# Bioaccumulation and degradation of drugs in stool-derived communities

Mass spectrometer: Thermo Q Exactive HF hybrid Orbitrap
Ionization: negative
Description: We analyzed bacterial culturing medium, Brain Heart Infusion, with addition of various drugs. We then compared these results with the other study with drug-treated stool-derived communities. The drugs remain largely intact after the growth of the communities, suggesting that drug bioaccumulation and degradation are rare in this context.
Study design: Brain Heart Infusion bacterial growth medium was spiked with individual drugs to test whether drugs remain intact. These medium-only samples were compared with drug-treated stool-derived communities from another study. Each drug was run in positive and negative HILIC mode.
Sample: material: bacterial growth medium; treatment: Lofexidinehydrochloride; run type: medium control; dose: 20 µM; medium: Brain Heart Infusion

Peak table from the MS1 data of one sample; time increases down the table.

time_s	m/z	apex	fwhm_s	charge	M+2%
166	473.153	2.4e5	3	-	-
166	645.311	2.2e5	5	-	-
166	506.155	1.5e5	2	-	-
166	599.306	1.3e5	3	-	-
167	210.991	1.4e6	3	-	-
167	284.137	9.9e5	2	-	-
167	166.034	4.9e5	3	-	-
167	444.210	4.2e5	4	-	-
167	270.121	4.0e5	2	-	-
167	251.079	3.8e5	3	-	-
167	307.115	2.4e5	4	-	-
167	366.215	2.3e5	3	-	-
167	325.017	1.9e5	3	-	-
167	224.023	8.0e5	2	-	-
167	572.115	5.0e5	2	-	-
167	500.237	3.9e5	3	-	-
167	430.194	3.4e5	3	-	-
167	224.077	3.0e5	3	-	-
167	385.257	2.6e5	2	-	-
167	452.179	2.6e5	2	-	-
167	216.110	1.8e5	2	-	-
167	229.083	1.3e6	2	-	-
167	517.214	1.3e6	2	1	-
167	387.189	1.1e6	2	-	-
167	504.147	1.1e6	4	1	-
167	428.215	7.5e5	2	1	-
167	320.173	6.2e5	2	-	-
167	263.071	5.0e5	3	-	-
167	338.183	4.9e5	2	-	-
167	407.168	4.7e5	6	1	-
167	134.046	4.0e5	5	-	-
167	402.165	3.8e5	2	-	-
167	691.236	3.7e5	2	-	-
167	343.162	2.5e5	2	-	-
167	444.174	2.4e5	2	-	-
167	278.088	2.2e5	2	-	-
167	421.246	1.9e5	2	-	-
167	75.525	1.8e5	2	-	-
167	339.087	1.6e5	2	-	-
167	168.981	1.6e5	2	-	-
167	75.526	1.5e5	2	-	-
167	572.185	1.5e5	2	-	-
167	150.093	1.4e5	2	-	-
167	301.131	1.4e5	2	-	-
168	201.088	1.5e6	2	-	-
168	431.179	6.4e5	4	1	-
168	188.104	5.6e5	2	-	-
168	513.232	4.1e5	2	-	-
168	216.052	3.0e5	6	-	-
168	353.183	2.9e5	2	-	-
168	406.183	2.3e5	5	-	-
168	474.221	2.3e5	5	-	-
168	327.168	2.1e5	2	-	-
168	571.274	1.9e5	2	-	-
168	379.136	1.8e5	1	-	-
168	101.071	1.8e5	2	-	-
168	446.191	1.7e5	2	-	-
168	207.051	1.6e5	4	-	-
168	368.194	1.4e5	3	-	-
168	74.024	1.5e6	2	-	-
168	499.253	1.5e6	2	1	-
168	253.131	1.4e6	2	-	-
168	290.136	8.9e5	3	-	-
168	72.008	7.8e5	2	-	-
168	180.981	4.7e5	3	-	-
168	287.136	4.1e5	4	-	-
168	549.088	3.8e5	2	-	-
168	447.210	3.6e5	3	-	-
168	369.043	3.2e5	2	-	-
168	180.077	2.9e5	2	-	-
168	278.125	2.9e5	4	-	-
168	105.031	2.1e5	2	-	-
168	272.125	2.0e5	2	-	-
168	331.178	1.8e5	2	-	-
168	525.198	1.6e5	2	-	-
169	373.173	1.4e6	6	-	-
169	403.149	1.3e6	2	-	-
169	392.114	1.2e6	2	1	-
169	586.285	6.1e5	2	-	-
169	429.199	5.8e5	3	-	-
169	238.987	5.8e5	3	-	-
169	295.094	3.9e5	2	-	-
169	325.053	3.5e5	2	-	-
169	303.083	2.6e5	2	-	-
169	658.307	2.5e5	3	-	-
169	335.146	2.4e5	3	-	-
169	529.263	2.1e5	2	-	-
169	435.236	2.1e5	2	-	-
169	546.243	2.0e5	3	-	-
169	114.019	1.5e6	2	-	-
169	546.735	8.0e5	2	2	-
169	246.109	7.5e5	3	-	-
169	604.248	5.4e5	3	-	-
169	88.987	4.7e5	4	-	-
169	95.024	4.3e5	2	-	-
169	405.071	3.6e5	2	-	-
169	399.054	3.4e5	2	-	-
169	268.050	2.2e5	2	-	-
169	132.923	2.1e5	6	-	-
169	364.119	2.0e5	3	-	-
169	147.042	1.3e6	2	-	-
169	183.970	8.6e5	2	-	-
169	195.992	8.2e5	2	-	-
169	201.981	6.7e5	2	-	-
169	629.309	5.8e5	2	-	-
169	279.018	5.6e5	2	-	-
169	383.115	5.5e5	2	-	-
169	146.542	5.5e5	2	-	-
169	145.551	5.0e5	2	-	-
169	297.086	4.7e5	3	-	-
169	393.994	4.4e5	2	-	-
169	262.057	3.7e5	3	-	-
169	433.242	3.3e5	2	-	-
169	132.042	3.1e5	2	-	-
169	261.073	2.7e5	2	-	-
169	419.131	2.2e5	2	-	-
169	306.083	2.1e5	3	-	-
169	247.039	2.0e5	4	-	-
169	191.974	1.6e5	9	-	-
170	280.104	1.4e6	3	-	-
170	138.984	1.1e6	2	-	-
170	417.163	9.9e5	2	-	-
170	374.169	8.4e5	2	-	-
170	389.168	7.4e5	4	-	-
170	293.099	5.9e5	2	-	-
170	315.081	5.7e5	2	-	-
170	502.216	4.8e5	3	-	-
170	253.013	4.7e5	2	-	-
170	443.080	4.4e5	2	-	-
170	182.996	4.3e5	3	-	-
170	345.050	4.0e5	2	-	-
170	365.157	3.7e5	2	-	-
170	676.307	3.3e5	2	-	-
170	94.994	2.6e5	3	-	-
170	387.061	1.7e5	4	-	-
170	239.077	1.5e6	2	-	-
170	345.142	6.6e5	2	-	-
170	602.196	5.6e5	2	-	-
170	337.125	5.5e5	3	-	-
170	258.110	4.2e5	2	-	-
170	191.036	3.9e5	2	-	-
170	199.072	3.3e5	2	-	-
170	289.068	3.0e5	2	-	-
170	357.226	2.7e5	4	-	-
170	205.976	2.5e5	2	-	-
170	267.072	2.2e5	6	-	-
171	318.131	1.6e6	3	-	-
171	174.088	1.3e6	2	-	-
171	393.152	9.2e5	4	1	-
171	191.030	9.2e5	9	-	-
171	202.083	8.1e5	2	-	-
171	456.210	7.9e5	2	-	-
171	343.210	7.5e5	2	-	-
171	193.035	7.4e5	5	-	-
171	131.082	6.2e5	2	-	-
171	416.179	3.0e5	2	-	-
171	190.035	2.6e5	2	-	-
171	171.006	8.5e5	2	-	-
171	308.099	6.3e5	3	-	-
171	215.032	2.6e5	2	-	-
171	504.232	2.5e5	3	-	-
171	291.120	1.5e5	2	-	-
171	523.325	1.1e6	3	1	-
171	293.049	4.0e5	3	-	-
171	324.168	2.7e5	4	-	-
171	561.216	2.4e5	1	-	-
171	423.152	2.2e5	2	-	-
171	711.406	2.1e5	3	-	-
172	210.991	1.3e6	2	-	-
172	547.227	1.0e6	2	2	-
172	315.204	8.6e5	3	1	-
172	346.056	8.4e5	3	-	-
172	559.199	5.3e5	2	1	-
172	415.231	5.1e5	3	-	-
172	511.098	4.5e5	2	-	-
172	701.274	4.5e5	2	-	-
172	235.076	4.5e5	2	-	-
172	329.220	4.5e5	5	-	-
172	473.163	4.1e5	2	-	-
172	385.173	3.4e5	2	-	-
172	122.072	2.9e5	2	-	-
172	499.180	2.5e5	2	-	-
172	98.024	2.2e5	9	-	-
172	168.042	2.0e5	3	-	-
172	532.189	1.8e5	2	-	-
172	618.237	1.5e5	2	-	-
172	367.136	1.5e5	2	-	-
172	159.077	1.4e5	2	-	-
172	589.210	1.4e6	2	1	-
172	341.109	1.3e6	3	1	-
172	431.104	1.3e6	3	1	-
172	545.184	1.1e6	3	1	-
172	377.086	9.2e5	3	1	42
172	729.232	8.9e5	2	-	-
172	228.064	7.2e5	3	-	-
172	459.045	6.8e5	2	-	-
172	276.120	5.4e5	3	-	-
172	250.093	5.3e5	5	-	-
172	96.778	4.9e5	2	-	-
172	373.192	4.3e5	2	-	-
172	358.173	3.3e5	2	-	-
172	601.211	3.2e5	2	-	-
172	311.038	2.9e5	2	-	-
172	533.137	2.8e5	2	-	-
172	600.299	2.8e5	2	-	-
172	592.210	2.4e5	2	-	-
172	557.258	2.3e5	2	-	-
172	475.130	2.2e5	2	-	-
172	373.221	2.1e5	3	-	-
172	493.165	2.0e5	3	-	-
172	166.062	1.8e5	3	-	-
172	304.145	1.6e5	2	-	-
172	441.035	1.6e5	2	-	-
172	218.030	1.5e5	2	-	-
173	403.184	1.3e6	3	-	-
173	558.216	9.5e5	2	-	-
173	354.178	7.9e5	2	1	-
173	722.302	5.8e5	3	1	-
173	414.200	4.9e5	2	-	-
173	598.285	4.3e5	2	1	-
173	167.997	3.5e5	2	-	-
173	401.168	3.5e5	2	-	-
173	173.926	3.3e5	3	-	-
173	396.189	2.3e5	2	-	-
173	745.301	2.2e5	2	-	-
173	422.178	2.1e5	2	-	-
173	382.173	1.9e5	3	-	-
173	416.252	1.9e5	2	-	-
173	490.216	1.5e5	3	-	-
173	166.965	1.4e5	3	-	-
173	357.105	1.4e5	2	-	-
173	412.257	1.3e5	3	-	-
173	547.200	1.2e6	2	-	-
173	433.194	9.9e5	2	1	-
173	304.115	7.9e5	2	-	-
173	89.024	5.8e5	15	-	-
173	518.173	5.2e5	2	-	-
173	419.179	5.1e5	2	-	-
173	587.268	3.1e5	2	-	-
173	543.690	3.1e5	4	-	-
173	276.139	2.6e5	2	-	-
173	375.152	2.2e5	8	-	-
173	487.216	2.1e5	4	-	-
173	395.131	2.0e5	3	-	-
174	272.173	1.5e6	3	1	-
174	323.029	9.7e5	2	-	-
174	253.131	7.0e5	2	-	-
174	473.091	6.2e5	2	-	-
174	178.072	5.9e5	2	-	-
174	460.205	4.8e5	6	-	-
174	544.226	4.0e5	2	-	-
174	329.147	3.9e5	3	-	-
174	447.174	3.0e5	2	-	-
174	206.067	2.8e5	2	-	-
174	343.163	2.5e5	2	-	-
174	547.290	2.3e5	2	-	-
174	400.232	1.9e5	2	-	-
174	420.236	1.8e5	2	-	-
174	348.141	1.8e5	2	-	-
174	115.003	1.1e6	2	-	-
174	161.056	9.9e5	3	-	-
174	246.109	6.5e5	2	-	-
174	114.019	6.3e5	2	-	-
174	677.338	4.0e5	3	1	-
174	405.071	3.8e5	2	-	-
174	133.027	3.6e5	2	-	-
174	236.023	3.0e5	2	-	-
174	543.243	2.3e5	2	-	-
174	218.067	2.0e5	5	-	-
174	329.195	1.9e5	2	-	-
174	140.011	1.5e5	2	-	-
174	453.211	1.4e5	2	-	-
174	537.063	6.4e5	2	-	-
174	303.060	4.2e5	2	-	-
174	185.056	4.0e5	3	-	-
174	371.157	3.5e5	2	-	-
174	415.124	3.3e5	2	-	-
174	373.066	2.8e5	2	-	-
174	301.044	2.8e5	2	-	-
174	198.991	2.8e5	2	-	-
174	310.152	1.7e5	3	-	-
175	196.950	1.2e6	2	-	-
175	483.294	1.1e6	2	1	-
175	342.144	7.8e5	2	-	-
175	202.083	6.4e5	3	-	-
175	308.162	5.0e5	3	-	-
175	581.271	3.9e5	2	-	-
175	257.126	3.7e5	4	-	-
175	257.115	3.6e5	2	-	-
175	210.962	3.6e5	2	-	-
175	197.894	3.4e5	2	-	-
175	97.237	2.4e5	2	-	-
175	97.973	2.3e5	2	-	-
175	401.216	2.2e5	5	-	-
175	443.192	2.1e5	2	-	-
175	314.906	1.8e5	2	-	-
175	259.034	1.7e5	2	-	-
175	580.204	1.6e5	2	-	-
175	80.962	1.4e5	2	-	-
175	113.024	1.4e5	8	-	-
175	322.045	1.4e6	2	1	-
175	98.973	1.2e6	2	-	-
175	96.964	1.0e6	2	-	-
175	96.972	9.3e5	2	-	-
175	96.972	9.0e5	2	-	-
175	443.632	5.0e5	2	-	-
175	420.022	4.9e5	2	-	-
175	158.925	4.6e5	2	-	-
175	401.108	3.8e5	2	-	-
175	412.113	3.5e5	2	-	-
175	559.238	3.4e5	4	-	-
175	178.940	3.3e5	2	-	-
175	164.956	3.2e5	3	-	-
175	264.147	3.2e5	2	-	-
175	376.136	3.0e5	3	-	-
175	272.089	2.9e5	2	-	-
175	204.015	2.9e5	2	-	-
175	112.936	2.4e5	2	-	-
175	96.701	2.1e5	2	-	-
175	485.201	2.0e5	6	-	-
175	492.621	1.8e5	2	-	-
176	303.131	6.7e5	3	-	-
176	238.003	3.4e5	2	-	-
176	331.055	2.7e5	2	-	-
176	216.928	2.6e5	3	-	-
176	178.884	2.5e5	2	-	-
176	358.066	1.9e5	2	-	-
176	152.002	1.3e5	2	-	-
176	300.049	6.9e5	2	-	-
176	460.028	5.0e5	2	-	-
176	199.001	4.5e5	2	-	-
176	301.188	3.7e5	4	-	-
176	277.033	2.7e5	2	-	-
176	270.157	2.4e5	2	-	-
176	406.076	1.9e5	2	-	-
176	364.066	1.9e5	2	-	-
176	203.019	1.8e5	2	-	-
176	567.256	1.4e5	2	-	-
176	274.105	1.2e6	3	-	-
176	369.058	9.1e5	2	-	-
176	383.059	7.7e5	1	-	-
176	423.163	5.0e5	3	-	-
176	433.158	4.8e5	2	-	-
176	404.131	3.2e5	2	-	-
176	297.083	3.2e5	2	-	-
176	330.071	2.2e5	3	-	-
176	479.146	2.1e5	2	-	-
176	332.110	2.1e5	5	-	-
176	248.077	2.0e5	2	-	-
177	309.132	1.3e6	2	-	-
177	445.193	1.2e6	2	1	-
177	328.174	7.1e5	2	-	-
177	673.270	5.8e5	3	1	-
177	268.055	5.5e5	1	-	-
177	543.170	4.8e5	2	-	-
177	262.105	2.6e5	4	-	-
177	307.115	1.9e5	3	-	-
177	536.163	1.6e5	2	-	-
177	393.222	1.5e6	2	-	-
177	174.101	1.4e6	2	-	-
177	188.067	1.3e6	2	-	-
177	308.099	1.3e6	2	1	-
177	246.073	1.1e6	2	-	-
177	259.105	1.1e6	2	-	-
177	156.077	1.1e6	2	-	-
177	266.088	8.4e5	4	-	-
177	180.148	8.0e5	2	-	-
177	567.334	6.9e5	2	-	-
177	155.059	6.4e5	2	-	-
177	619.305	6.2e5	2	-	-
177	444.247	5.4e5	3	1	-
177	93.045	4.9e5	2	-	-
177	236.077	4.7e5	4	-	-
177	420.174	4.5e5	2	-	-
177	250.093	3.6e5	3	-	-
177	61.987	3.3e5	10	-	-
177	673.318	3.2e5	2	-	-
177	379.136	3.0e5	2	-	-
177	293.099	2.8e5	4	-	-
177	110.072	2.8e5	2	-	-
177	251.115	2.4e5	3	-	-
177	137.035	2.3e5	2	-	-
177	531.279	2.2e5	3	-	-
177	501.268	1.9e5	3	-	-
177	386.241	1.9e5	2	-	-
177	136.051	1.3e5	2	-	-
178	373.209	1.5e6	2	1	-
178	242.151	1.2e6	2	1	-
178	345.214	1.0e6	2	1	-
178	292.115	9.7e5	2	-	-
178	145.129	7.2e5	2	-	-
178	119.034	7.0e5	3	-	-
178	195.051	5.8e5	4	-	-
178	289.115	5.8e5	2	-	-
178	239.115	5.8e5	2	-	-
178	472.205	5.6e5	2	-	-
178	358.210	5.5e5	2	-	-
178	280.104	5.2e5	4	-	-
178	505.179	4.2e5	3	-	-
178	372.225	3.8e5	3	-	-
